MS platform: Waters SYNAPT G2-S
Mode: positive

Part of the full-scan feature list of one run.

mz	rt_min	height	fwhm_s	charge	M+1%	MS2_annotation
413.265	7.48	8.7e3	38	1	29
516.297	7.48	8.5e3	30	1	28
280.110	7.48	8.5e3	30	-	-
570.216	7.48	7.4e3	30	1	33
250.611	7.48	7.3e3	30	-	-
289.178	7.48	6.4e3	26	-	-
569.210	7.48	6.2e3	42	-	-
502.258	7.48	5.9e3	30	1	31
281.108	7.48	4.6e3	26	-	-
484.248	7.48	4.4e3	30	-	-
259.597	7.48	4.3e3	26	2	35
576.234	7.48	4.1e3	30	-	-
135.117	7.48	3.9e3	26	-	-
395.255	7.48	3.3e3	26	-	-
536.237	7.48	2.4e3	21	-	-
107.086	7.48	2.4e3	45	-	-
381.261	7.48	2.0e3	30	-	-
443.315	7.48	1.7e3	38	-	-
389.268	7.54	5.1e4	21	-	-
353.247	7.54	5.1e4	30	-	-
371.257	7.54	3.8e4	21	-	-
439.320	7.54	1.7e4	17	1	38
467.314	7.54	1.4e4	21	-	-
485.324	7.54	1.2e4	21	1	34
209.133	7.54	1.1e4	30	-	-
457.329	7.54	1.0e4	17	1	37
497.322	7.54	9.6e3	38	-	-
411.325	7.54	8.7e3	21	-	-
525.317	7.54	8.2e3	21	-	-
405.187	7.54	7.3e3	26	-	-
393.314	7.54	6.9e3	35	-	-
419.294	7.54	6.2e3	26	-	-
141.070	7.54	5.8e3	30	-	-
465.267	7.54	5.6e3	22	-	-
421.310	7.54	5.2e3	26	-	-
173.133	7.54	3.7e3	50	-	-
187.148	7.54	2.8e3	50	-	-
293.226	7.54	2.3e3	14	-	-
536.196	7.54	2.0e3	26	-	-
237.148	7.54	1.8e3	42	-	-
275.125	7.54	1.7e3	30	-	-
355.263	7.62	1.1e6	16	1	23
431.276	7.62	3.8e5	16	-	-
373.273	7.62	2.7e5	16	1	22
279.157	7.62	1.3e5	21	-	-
319.242	7.62	2.6e4	33	-	-
834.604	7.62	2.2e4	21	-	-
473.324	7.62	1.8e4	21	1	32
483.309	7.62	1.4e4	21	-	-
245.154	7.62	1.1e4	21	-	-
213.164	7.62	1.1e4	16	-	-
239.180	7.62	9.3e3	12	-	-
199.149	7.62	9.1e3	16	-	-
128.063	7.62	8.7e3	21	-	-
159.117	7.62	8.7e3	21	-	-
145.102	7.62	7.9e3	33	-	-
227.143	7.62	6.7e3	26	-	-
227.180	7.62	6.5e3	25	-	-
247.169	7.62	6.3e3	16	-	-
185.133	7.62	6.2e3	16	-	-
502.323	7.62	6.0e3	26	-	-
157.102	7.62	5.9e3	21	-	-
273.185	7.62	5.7e3	21	-	-
171.117	7.62	5.5e3	26	-	-
183.117	7.62	5.0e3	26	-	-
379.245	7.62	4.9e3	16	-	-
142.077	7.62	4.7e3	21	-	-
115.055	7.62	4.6e3	16	-	-
211.148	7.62	4.4e3	38	-	-
261.184	7.62	4.3e3	17	-	-
165.070	7.62	4.1e3	37	-	-
836.612	7.62	4.1e3	21	-	-
255.211	7.62	4.0e3	25	-	-
129.069	7.62	3.9e3	21	-	-
143.086	7.62	3.9e3	30	-	-
155.086	7.62	3.7e3	37	-	-
152.062	7.62	3.4e3	30	-	-
169.101	7.62	3.3e3	59	-	-
131.086	7.62	3.2e3	42	-	-
119.086	7.62	3.2e3	37	-	-
153.070	7.62	3.2e3	21	-	-
133.102	7.62	3.1e3	47	-	-
147.117	7.62	3.1e3	30	-	-
161.133	7.62	3.1e3	26	-	-
225.164	7.62	3.0e3	54	-	-
201.164	7.62	2.9e3	37	-	-
168.081	7.62	2.9e3	21	-	-
197.133	7.62	2.9e3	45	-	-
253.195	7.62	2.8e3	59	-	-
351.253	7.62	2.7e3	17	-	-
229.159	7.62	2.6e3	33	-	-
277.141	7.62	2.5e3	12	-	-
359.184	7.62	2.5e3	21	-	-
175.149	7.62	2.5e3	55	-	-
469.325	7.62	2.4e3	35	-	-
117.070	7.62	2.4e3	30	-	-
167.086	7.62	2.3e3	21	-	-
156.093	7.62	2.2e3	26	-	-
233.154	7.62	2.1e3	47	-	-
118.066	7.62	1.9e3	54	-	-
495.306	7.68	2.5e4	17	1	31
358.282	7.68	1.2e4	17	-	-
469.332	7.68	5.4e3	29	-	-
503.334	7.68	3.7e3	25	-	-
397.309	7.68	3.6e3	38	-	-
417.188	7.68	2.5e3	38	-	-
391.299	7.68	2.0e3	21	-	-
387.179	7.74	7.9e3	29	-	-
115.964	7.74	5.0e3	214	-	-
105.070	7.74	4.4e3	29	-	-
173.080	7.74	3.9e3	21	-	-
595.283	7.74	3.2e3	45	-	-
555.290	7.74	1.8e3	68	-	-
277.179	7.74	1.8e3	29	-	-
463.304	7.82	1.1e4	17	1	35
441.337	7.82	1.1e4	13	-	-
423.324	7.82	7.7e3	17	-	-
100.957	7.82	6.5e3	136	-	-
485.287	7.82	3.6e3	26	-	-
221.153	7.82	3.0e3	52	-	-
375.178	7.82	2.8e3	21	-	-
271.206	7.82	1.8e3	38	-	-
437.304	7.88	2.7e4	17	1	35
455.315	7.88	2.2e4	17	1	33
139.988	7.88	1.1e4	164	-	-
269.227	7.88	1.0e4	12	-	-
389.193	7.88	9.8e3	17	-	-
447.307	7.88	5.9e3	17	-	-
425.304	7.88	5.4e3	22	-	-
411.288	7.88	4.5e3	29	-	-
453.334	7.88	3.7e3	29	-	-
413.304	7.88	3.5e3	17	-	-
429.298	7.88	3.0e3	17	-	-
275.163	7.88	2.4e3	42	-	-
431.314	7.88	2.4e3	17	-	-
471.345	7.88	2.2e3	59	-	-
319.226	7.88	2.2e3	29	-	-
265.180	7.88	2.0e3	24	-	-
814.527	7.88	1.9e3	29	-	-
359.219	7.97	1.0e4	17	-	-
449.324	7.97	6.6e3	17	1	19
375.213	7.97	6.1e3	21	-	-
335.220	7.97	4.8e3	17	-	-
141.984	7.97	4.3e3	136	-	-
301.216	7.97	3.0e3	22	-	-
581.306	7.97	2.8e3	84	1	31
487.301	7.97	1.9e3	29	-	-
445.293	8.03	3.3e4	13	1	27
279.123	8.03	6.1e3	21	-	-
415.319	8.03	4.3e3	17	-	-
117.960	8.03	2.2e3	226	-	-
437.193	8.11	9.3e5	12	-	-
415.211	8.11	2.1e5	21	-	-
119.086	8.11	9.6e4	16	-	-
337.235	8.11	2.2e4	17	-	-
133.064	8.11	6.9e3	16	-	-
531.272	8.11	5.1e3	16	-	-
107.086	8.11	4.6e3	21	-	-
546.280	8.11	2.9e3	88	-	-
492.306	8.11	1.9e3	35	-	-
592.262	8.11	1.7e3	75	-	-
570.280	8.17	9.7e3	68	1	37
340.112	8.17	1.9e3	24	-	-
345.167	8.23	3.9e4	16	-	-
343.224	8.23	6.7e3	16	-	-
315.193	8.23	3.6e3	12	-	-
267.210	8.23	3.2e3	16	-	-
526.314	8.23	2.8e3	29	-	-
249.184	8.23	2.5e3	37	-	-
221.080	8.23	2.4e3	30	-	-
357.204	8.23	1.9e3	63	-	-
476.276	8.31	1.0e4	17	-	-
170.097	8.31	7.1e3	17	1	18
583.322	8.31	4.7e3	73	-	-
339.113	8.31	3.8e3	17	-	-
237.147	8.31	2.1e3	26	-	-
579.268	8.31	2.1e3	84	-	-
643.283	8.37	2.5e4	50	1	33
361.235	8.37	9.9e3	26	-	-
621.301	8.37	6.4e3	84	1	35
439.319	8.37	6.3e3	30	-	-
623.314	8.37	5.8e3	80	1	36
317.211	8.37	5.3e3	21	-	-
455.314	8.37	5.2e3	17	-	-
603.291	8.37	4.9e3	77	1	33
279.094	8.37	4.9e3	17	-	-
299.200	8.37	4.7e3	26	-	-
124.965	8.37	4.0e3	145	-	-
409.308	8.37	3.9e3	22	-	-
341.304	8.37	3.7e3	77	-	-
457.329	8.37	3.6e3	30	-	-
397.309	8.37	3.4e3	14	-	-
259.168	8.37	3.0e3	22	-	-
307.188	8.37	2.7e3	14	-	-
665.265	8.37	2.7e3	80	-	-
659.257	8.37	2.5e3	56	-	-
619.282	8.37	2.4e3	55	-	-
401.194	8.37	2.2e3	30	-	-
498.281	8.37	2.2e3	68	-	-
494.323	8.46	9.3e5	17	-	-
452.276	8.46	6.1e4	17	-	-
517.308	8.46	3.6e4	26	-	-
359.240	8.46	2.4e4	26	-	-
457.231	8.46	1.9e4	26	-	-
522.283	8.46	5.9e3	21	1	40
659.251	8.46	2.2e3	55	-	-
565.312	8.46	2.1e3	56	-	-
526.291	8.52	5.9e5	12	-	-
502.291	8.52	4.5e5	12	-	-
385.273	8.52	3.7e5	17	1	24
361.273	8.52	3.7e5	17	1	23
184.074	8.52	3.0e5	17	-	-
337.273	8.52	9.0e4	17	1	22
524.273	8.52	5.0e4	21	-	-
269.226	8.52	9.6e3	17	-	-
203.179	8.52	6.0e3	17	-	-
497.158	8.52	3.0e3	30	-	-
287.237	8.52	2.2e3	17	-	-
117.070	8.52	1.9e3	46	-	-
544.337	8.60	1.1e5	16	1	29	LPC 20:4, C28H50NO7P [M+H]+
482.323	8.60	9.7e4	21	-	-
566.320	8.60	1.5e4	16	1	36
464.312	8.60	2.8e3	30	-	-
584.325	8.60	2.2e3	46	-	-
645.287	8.60	1.9e3	59	-	-
520.338	8.66	2.8e6	12	1	27	LPC 18:2, C26H50NO7P [M+H]+
542.320	8.66	4.3e5	17	1	25
387.288	8.66	5.5e4	21	-	-
483.247	8.66	5.4e4	21	-	-
502.327	8.66	5.1e4	17	1	28
104.107	8.66	2.1e4	26	-	-
548.297	8.66	1.4e4	21	-	-
293.208	8.66	2.0e3	30	-	-
582.296	8.66	2.0e3	21	-	-
489.338	8.73	1.1e4	12	-	-
269.209	8.73	1.1e4	12	-	-
445.312	8.73	9.0e3	12	-	-
413.267	8.73	8.8e3	16	-	-
313.234	8.73	7.0e3	21	-	-
361.166	8.73	1.7e3	89	-	-
303.232	8.81	9.9e4	18	-	-
508.338	8.81	2.8e4	18	-	-
285.221	8.81	2.2e4	25	-	-
215.180	8.81	2.0e4	30	-	-
240.100	8.81	1.0e4	39	-	-
267.210	8.81	8.0e3	26	-	-
363.288	8.81	8.0e3	21	-	-
831.563	8.81	7.4e3	39	-	-
175.148	8.81	5.6e3	12	-	-
724.401	8.81	4.2e3	18	-	-
201.164	8.81	4.2e3	12	-	-
119.086	8.81	3.9e3	21	-	-
708.405	8.81	3.4e3	55	-	-
645.331	8.81	3.4e3	69	-	-
321.242	8.81	3.3e3	39	-	-
177.164	8.81	2.6e3	34	-	-
171.117	8.81	2.3e3	47	-	-
123.117	8.81	2.0e3	39	-	-
547.356	8.87	3.3e4	18	-	-
576.328	8.87	8.2e3	25	1	35
690.394	8.87	6.9e3	18	-	-
676.378	8.87	6.9e3	18	-	-
780.427	8.87	4.8e3	26	-	-
496.340	8.96	8.3e6	18	1	46	LPC 16:0, C24H50NO7P [M+H]+
518.320	8.96	1.1e6	18	1	23	C24H50NNaO7P+
478.328	8.96	4.6e5	18	1	23
184.074	8.96	2.7e5	18	1	5
104.107	8.96	1.7e5	18	-	-
459.247	8.96	1.0e5	18	-	-
534.294	8.96	9.0e4	18	-	-
454.292	8.96	7.8e4	18	-	-
313.273	8.96	3.3e4	18	-	-
125.000	8.96	1.2e4	26	-	-
314.029	8.96	7.4e3	26	-	-
335.125	9.02	1.2e4	13	-	-
652.380	9.02	1.0e4	26	-	-
610.333	9.02	4.9e3	26	-	-
526.311	9.02	2.8e3	26	-	-
748.434	9.02	2.7e3	39	-	-
610.366	9.02	2.6e3	26	-	-
738.416	9.02	2.4e3	25	-	-
720.401	9.02	1.9e3	39	-	-
778.409	9.02	1.9e3	26	-	-
522.354	9.10	1.6e6	16	1	26	LPC 18:1, C26H52NO7P [M+H]+
544.336	9.10	2.1e5	16	1	26
480.307	9.10	1.3e5	16	1	24	C23H47NO7P+
636.385	9.10	5.4e4	18	1	29
504.343	9.10	3.7e4	21	1	27
651.403	9.10	2.8e4	30	-	-
339.289	9.10	2.0e4	21	-	-
658.366	9.10	1.6e4	13	-	-
594.339	9.10	1.1e4	21	-	-
618.374	9.10	7.5e3	13	-	-
301.216	9.10	4.0e3	30	-	-
820.455	9.10	3.1e3	21	-	-
580.359	9.17	1.6e5	13	1	30
602.341	9.17	5.1e4	13	-	-
510.354	9.17	4.9e4	18	-	-
620.353	9.17	1.4e4	13	-	-
465.284	9.17	5.4e3	77	-	-
678.395	9.17	3.4e3	26	-	-
121.101	9.17	3.0e3	35	-	-
748.440	9.17	2.6e3	39	-	-
676.416	9.23	1.4e5	21	-	-
594.374	9.23	1.0e5	25	1	49
538.312	9.23	6.4e4	13	-	-
616.357	9.23	3.8e4	16	-	-
634.369	9.23	2.9e4	21	-	-
397.294	9.23	2.2e4	13	-	-
704.410	9.23	1.4e4	16	1	38
552.328	9.23	7.5e3	18	-	-
692.409	9.23	4.5e3	39	-	-
771.491	9.23	3.7e3	59	-	-
816.536	9.23	1.8e3	35	-	-
606.375	9.31	5.0e4	14	-	-
564.328	9.31	3.4e4	18	1	31
662.400	9.31	2.8e4	21	-	-
639.405	9.31	2.4e4	26	-	-
684.383	9.31	1.1e4	21	-	-
683.431	9.31	6.1e3	18	-	-
660.382	9.31	5.0e3	30	-	-
718.425	9.31	3.2e3	30	-	-
730.427	9.31	2.7e3	39	-	-
622.369	9.37	3.2e4	18	1	34
620.390	9.37	3.1e4	26	-	-
632.390	9.37	1.5e4	21	-	-
638.400	9.37	1.2e4	26	-	-
536.369	9.37	1.2e4	18	-	-
464.305	9.37	1.1e4	25	-	-
282.279	9.37	1.0e4	18	-	-
666.431	9.37	8.4e3	26	-	-
654.373	9.37	8.1e3	21	-	-
656.387	9.37	5.5e3	25	-	-
688.415	9.37	5.1e3	18	-	-
744.442	9.37	4.1e3	26	-	-
674.400	9.37	3.0e3	42	-	-
646.366	9.37	2.2e3	35	-	-
736.438	9.37	2.2e3	39	-	-
808.474	9.37	2.2e3	35	-	-
788.467	9.37	2.0e3	47	-	-
782.453	9.37	2.0e3	43	-	-
701.556	9.37	1.9e3	18	-	-
764.520	9.46	1.1e5	42	1	44	PE 38:6, C43H74NO8P [M+H]+
623.501	9.46	1.7e4	42	1	51
311.236	9.46	1.4e4	34	-	-
575.502	9.46	1.1e4	47	1	39
658.404	9.46	7.2e3	42	-	-
644.388	9.46	6.2e3	35	-	-
649.516	9.46	4.2e3	60	1	46
724.526	9.46	1.8e3	60	-	-
782.567	9.52	1.1e6	46	1	46
808.581	9.52	2.3e5	51	1	45
786.598	9.52	1.9e5	51	1	46	PC 36:2, C44H84NO8P [M+H]+
768.551	9.52	1.2e5	47	1	45
760.582	9.52	1.0e5	51	1	43	PC 34:1, C42H82NO8P [M+H]+
812.614	9.52	8.6e4	47	1	50	PC 38:3, C46H86NO8P [M+H]+
792.551	9.52	7.8e4	51	1	48
790.535	9.52	4.4e4	56	1	50
716.520	9.52	4.1e4	47	1	45
766.532	9.52	3.8e4	51	1	37
807.567	9.52	2.8e4	68	-	-
742.535	9.52	2.4e4	51	1	42
297.240	9.52	2.2e4	21	-	-
627.532	9.52	2.1e4	47	1	43
756.550	9.52	2.0e4	56	1	46
646.405	9.52	1.9e4	14	-	-
734.567	9.52	1.6e4	51	1	44
687.494	9.52	1.6e4	21	1	52
814.533	9.52	1.2e4	38	1	42
651.532	9.52	1.2e4	47	1	47
744.549	9.52	1.1e4	47	1	39
738.502	9.52	1.1e4	42	1	29
787.666	9.52	1.1e4	42	1	48
815.697	9.52	8.9e3	42	1	53
703.467	9.52	8.8e3	26	-	-
813.682	9.52	7.5e3	42	1	47
778.533	9.52	7.5e3	47	-	-
788.514	9.52	7.1e3	56	1	26
741.522	9.52	7.1e3	72	-	-
625.515	9.52	6.6e3	39	-	-
833.582	9.52	6.4e3	47	-	-
732.441	9.52	6.2e3	25	-	-
601.517	9.52	5.0e3	56	1	49
636.420	9.52	4.7e3	25	-	-
824.614	9.52	4.4e3	39	1	62
802.478	9.52	4.1e3	35	-	-
830.506	9.52	4.0e3	30	-	-
665.512	9.52	3.9e3	17	-	-
826.556	9.52	3.7e3	42	-	-
703.572	9.52	3.5e3	42	1	45
818.564	9.52	3.2e3	42	-	-
754.425	9.52	2.9e3	39	-	-
764.439	9.52	2.7e3	35	-	-
809.646	9.52	2.6e3	47	1	49
752.440	9.52	2.6e3	26	-	-
804.490	9.52	2.4e3	35	-	-
682.539	9.52	2.4e3	16	-	-
723.493	9.52	2.3e3	42	-	-
754.475	9.52	2.2e3	16	-	-
796.619	9.52	1.9e3	43	-	-
